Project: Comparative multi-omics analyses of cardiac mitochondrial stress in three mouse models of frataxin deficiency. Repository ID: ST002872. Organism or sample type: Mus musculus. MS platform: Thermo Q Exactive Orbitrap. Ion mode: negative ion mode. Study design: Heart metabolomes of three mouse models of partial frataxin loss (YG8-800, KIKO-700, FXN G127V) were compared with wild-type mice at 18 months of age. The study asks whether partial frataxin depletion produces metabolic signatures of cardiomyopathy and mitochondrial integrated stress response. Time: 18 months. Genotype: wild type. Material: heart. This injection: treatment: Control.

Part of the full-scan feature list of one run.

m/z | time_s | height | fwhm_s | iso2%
262.929 | 242 | 2.9e4 | 155 | -
308.100 | 243 | 4.8e4 | 20 | -
206.049 | 243 | 2.4e4 | 22 | -
149.988 | 247 | 7.6e4 | 19 | -
202.108 | 247 | 4.2e4 | 37 | -
166.026 | 255 | 2.5e4 | 253 | -
173.118 | 257 | 2.5e4 | 43 | -
135.045 | 258 | 1.7e5 | 28 | -
119.030 | 261 | 2.5e4 | 23 | -
151.008 | 261 | 2.5e4 | 41 | -
149.988 | 262 | 7.8e4 | 31 | -
165.055 | 266 | 4.2e4 | 26 | -
119.039 | 266 | 2.9e4 | 12 | -
151.009 | 266 | 2.6e4 | 62 | -
141.011 | 266 | 2.3e4 | 163 | -
125.900 | 270 | 2.0e5 | 12 | -
203.869 | 270 | 1.9e5 | 8 | -
205.867 | 270 | 1.6e5 | 9 | -
146.908 | 270 | 1.1e5 | 16 | -
214.833 | 270 | 1.1e5 | 9 | -
212.835 | 270 | 9.5e4 | 11 | -
216.830 | 270 | 3.9e4 | 9 | -
207.865 | 270 | 3.3e4 | 9 | -
238.927 | 270 | 2.9e4 | 14 | -
236.879 | 270 | 2.3e4 | 5 | -
147.947 | 272 | 2.8e5 | 11 | -
149.945 | 272 | 1.0e5 | 15 | -
127.897 | 272 | 7.9e4 | 14 | -
103.957 | 272 | 6.5e4 | 12 | -
148.906 | 272 | 5.0e4 | 14 | -
105.955 | 272 | 3.4e4 | 12 | -
169.834 | 273 | 1.1e5 | 14 | -
158.871 | 273 | 5.4e4 | 14 | -
171.831 | 273 | 5.0e4 | 15 | -
132.868 | 273 | 3.9e4 | 23 | -
160.868 | 273 | 3.9e4 | 15 | -
134.865 | 273 | 2.5e4 | 16 | -
167.837 | 274 | 9.0e4 | 15 | -
223.798 | 274 | 3.0e4 | 12 | -
221.800 | 274 | 2.4e4 | 9 | -
168.005 | 280 | 7.6e4 | 5 | -
133.992 | 280 | 2.2e4 | 8 | -
287.088 | 281 | 2.4e5 | 15 | -
485.177 | 281 | 4.6e4 | 15 | -
304.940 | 281 | 2.9e4 | 145 | -
309.070 | 281 | 2.2e4 | 14 | -
141.023 | 281 | 2.2e4 | 20 | -
290.063 | 282 | 2.0e5 | 15 | -
179.035 | 284 | 6.2e4 | 24 | -
183.066 | 285 | 2.9e5 | 9 | -
122.072 | 285 | 7.8e4 | 111 | -
172.098 | 285 | 3.4e4 | 24 | -
261.134 | 286 | 1.6e5 | 19 | -
193.023 | 286 | 3.4e4 | 11 | -
168.978 | 286 | 2.7e4 | 11 | -
195.997 | 288 | 2.9e4 | 14 | -
108.974 | 288 | 2.2e4 | 45 | -
210.044 | 289 | 2.1e5 | 15 | -
125.900 | 292 | 3.8e4 | 24 | -
119.039 | 295 | 2.4e4 | 24 | -
138.988 | 296 | 2.7e4 | 117 | -
155.002 | 299 | 3.0e5 | 16 | -
158.082 | 299 | 1.4e5 | 28 | -
151.021 | 299 | 2.7e4 | 175 | -
177.048 | 299 | 2.2e4 | 190 | -
194.049 | 299 | 2.1e4 | 10 | -
192.066 | 300 | 9.6e4 | 14 | -
109.001 | 301 | 4.9e4 | 31 | -
141.011 | 301 | 2.4e4 | 24 | -
220.065 | 304 | 2.3e4 | 11 | -
131.071 | 305 | 1.7e5 | 13 | -
149.001 | 305 | 5.3e4 | 11 | -
237.091 | 305 | 2.9e4 | 22 | -
192.991 | 305 | 2.6e4 | 11 | -
155.002 | 307 | 2.9e5 | 7 | -
168.005 | 307 | 5.9e4 | 5 | -
194.906 | 307 | 4.8e4 | 16 | -
188.002 | 307 | 4.3e4 | 11 | -
218.122 | 307 | 2.5e4 | 17 | -
201.124 | 307 | 2.2e4 | 17 | -
114.936 | 308 | 1.6e5 | 15 | -
219.175 | 309 | 9.8e4 | 15 | -
159.102 | 313 | 7.7e4 | 16 | -
154.037 | 313 | 3.2e4 | 98 | -
141.011 | 313 | 2.9e4 | 25 | -
372.164 | 313 | 2.3e4 | 12 | -
169.048 | 313 | 2.2e4 | 9 | -
155.002 | 315 | 2.9e5 | 5 | -
87.045 | 315 | 1.3e5 | 18 | -
149.010 | 315 | 5.1e4 | 189 | -
109.000 | 315 | 5.1e4 | 10 | -
290.161 | 315 | 3.5e4 | 13 | -
186.150 | 315 | 2.7e4 | 12 | -
230.140 | 316 | 2.4e4 | 15 | -
158.118 | 317 | 4.8e4 | 15 | -
126.936 | 317 | 4.1e4 | 11 | -
125.900 | 317 | 4.0e4 | 34 | -
141.022 | 317 | 3.3e4 | 42 | -
119.039 | 317 | 2.6e4 | 25 | -
149.947 | 317 | 2.4e4 | 69 | -
